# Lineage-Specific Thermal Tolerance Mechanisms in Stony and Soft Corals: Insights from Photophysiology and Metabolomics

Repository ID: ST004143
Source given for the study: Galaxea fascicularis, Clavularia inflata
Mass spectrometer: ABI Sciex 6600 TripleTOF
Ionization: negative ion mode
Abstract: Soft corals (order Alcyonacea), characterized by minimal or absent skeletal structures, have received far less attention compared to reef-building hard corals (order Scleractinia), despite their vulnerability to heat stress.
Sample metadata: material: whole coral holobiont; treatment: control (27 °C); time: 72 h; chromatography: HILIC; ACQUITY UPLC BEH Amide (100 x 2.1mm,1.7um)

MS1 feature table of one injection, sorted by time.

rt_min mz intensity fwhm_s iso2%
1.18 610.336 2.5e6 9 -
1.18 161.995 2.1e6 24 -
1.18 246.077 1.3e6 13 -
1.19 980.716 8.0e6 6 18
1.19 580.326 6.4e6 11 -
1.19 391.228 5.7e6 11 -
1.19 124.040 5.0e6 35 -
1.19 726.553 4.0e6 13 -
1.19 771.518 3.8e6 13 -
1.19 110.025 3.7e6 42 -
1.19 125.061 2.9e6 12 -
1.19 436.292 2.6e6 11 -
1.19 220.062 2.5e6 24 -
1.19 814.486 2.4e6 9 -
1.19 167.108 2.3e6 7 -
1.19 228.052 1.9e6 7 -
1.19 308.195 1.7e6 9 -
1.20 606.324 4.4e6 10 -
1.20 477.172 2.9e6 11 -
1.20 768.488 2.4e6 12 -
1.20 295.094 1.6e6 12 -
1.20 463.320 1.6e6 5 -
1.20 817.511 1.6e6 4 -
1.20 265.181 1.4e6 9 -
1.20 152.035 1.2e6 10 -
1.20 177.041 1.1e6 7 -
1.21 550.315 8.5e6 13 -
1.21 491.187 4.1e6 13 -
1.21 331.192 3.5e6 14 -
1.21 311.223 3.1e6 9 -
1.21 757.503 2.7e6 13 -
1.21 114.934 2.6e6 56 -
1.21 124.972 1.9e6 18 -
1.21 390.097 1.8e6 7 -
1.21 170.011 1.6e6 22 -
1.21 80.002 1.5e6 9 -
1.21 210.027 1.4e6 9 -
1.21 350.205 1.4e6 5 -
1.21 419.257 1.2e6 7 -
1.22 87.009 1.2e7 14 -
1.22 452.349 5.4e6 27 -
1.22 952.685 3.5e6 10 -
1.22 966.702 3.4e6 6 -
1.22 791.499 3.4e6 12 -
1.22 795.519 2.6e6 15 -
1.22 337.239 2.3e6 9 -
1.22 136.999 1.5e6 48 -
1.22 949.593 1.3e6 8 -
1.22 303.160 1.2e6 13 -
1.22 397.260 1.2e6 4 -
1.22 505.342 9.3e5 5 -
1.22 142.051 9.0e5 14 -
1.22 119.976 8.9e5 9 -
1.23 309.207 6.9e6 8 -
1.23 560.417 4.8e6 11 -
1.23 566.311 3.2e6 8 -
1.23 139.059 1.4e6 10 -
1.23 178.844 1.3e6 11 -
1.23 545.286 1.3e6 7 -
1.23 438.334 1.3e6 28 -
1.23 816.501 1.2e6 6 -
1.23 478.174 1.2e6 3 -
1.23 86.001 1.2e6 20 -
1.23 526.241 1.0e6 13 -
1.23 763.421 1.0e6 3 -
1.23 227.056 1.0e6 6 -
1.23 206.004 8.6e5 9 -
1.24 591.306 6.9e6 11 -
1.24 170.054 5.5e6 14 -
1.24 93.021 2.3e6 43 -
1.24 712.537 2.1e6 7 -
1.24 185.011 1.4e6 46 -
1.24 210.060 1.1e6 11 -
1.24 188.002 1.1e6 11 -
1.24 938.670 1.1e6 6 -
1.24 188.021 9.4e5 40 -
1.24 761.452 8.6e5 10 -
1.24 103.017 6.4e5 3 -
1.25 303.099 3.1e6 15 -
1.25 247.073 1.9e6 17 -
1.25 129.970 1.6e6 47 -
1.25 136.015 1.5e6 20 -
1.25 792.502 1.5e6 9 -
1.25 146.000 1.4e6 19 -
1.25 1067.541 1.2e6 9 -
1.25 387.148 1.2e6 6 -
1.25 221.057 1.2e6 36 -
1.25 156.031 1.0e6 24 -
1.25 953.510 9.5e5 7 -
1.25 383.110 9.3e5 7 -
1.25 831.568 9.3e5 11 -
1.25 238.073 8.7e5 17 -
1.27 311.187 8.1e6 6 -
1.27 253.072 3.3e6 18 -
1.27 844.579 3.1e6 11 -
1.27 208.062 2.0e6 17 -
1.27 93.029 1.6e6 46 -
1.27 192.030 1.2e6 17 -
1.28 692.459 9.4e6 11 10
1.28 101.024 9.0e6 13 -
